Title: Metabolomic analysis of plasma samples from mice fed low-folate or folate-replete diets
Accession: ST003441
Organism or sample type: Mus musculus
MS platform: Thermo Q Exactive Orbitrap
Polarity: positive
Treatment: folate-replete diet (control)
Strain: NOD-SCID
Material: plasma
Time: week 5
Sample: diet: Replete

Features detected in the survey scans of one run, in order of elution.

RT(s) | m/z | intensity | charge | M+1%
196 | 212.087 | 3.5e5 | - | -
196 | 171.121 | 1.4e5 | - | -
196 | 112.076 | 1.1e5 | - | -
196 | 838.558 | 9.2e4 | - | -
196 | 165.102 | 8.8e4 | - | -
196 | 816.642 | 8.1e4 | - | -
196 | 816.700 | 6.9e4 | - | -
196 | 194.081 | 6.8e4 | - | -
196 | 186.160 | 6.6e4 | - | -
196 | 279.134 | 6.4e4 | - | -
197 | 190.086 | 8.8e4 | - | -
197 | 92.602 | 8.1e4 | - | -
197 | 243.149 | 7.8e4 | - | -
197 | 169.122 | 7.4e4 | - | -
197 | 745.557 | 6.5e4 | - | -
198 | 212.109 | 1.5e5 | - | -
198 | 796.582 | 8.9e4 | - | -
198 | 244.118 | 7.0e4 | - | -
198 | 617.179 | 6.9e4 | - | -
198 | 922.783 | 6.8e4 | - | -
200 | 369.351 | 7.2e5 | 1 | 35
200 | 128.071 | 3.3e5 | - | -
200 | 875.787 | 2.3e5 | - | -
200 | 84.620 | 1.3e5 | - | -
200 | 188.092 | 1.1e5 | - | -
200 | 212.078 | 9.2e4 | - | -
200 | 87.063 | 7.8e4 | - | -
200 | 87.287 | 6.0e4 | - | -
201 | 142.097 | 8.1e4 | - | -
201 | 904.828 | 7.4e4 | - | -
201 | 736.575 | 7.4e4 | - | -
201 | 232.118 | 6.2e4 | - | -
202 | 714.617 | 9.5e4 | - | -
202 | 227.103 | 8.7e4 | - | -
203 | 902.814 | 2.1e5 | - | -
203 | 149.071 | 1.6e5 | - | -
203 | 273.144 | 7.0e4 | - | -
203 | 227.139 | 6.8e4 | - | -
204 | 313.176 | 3.3e5 | - | -
204 | 135.097 | 1.9e5 | - | -
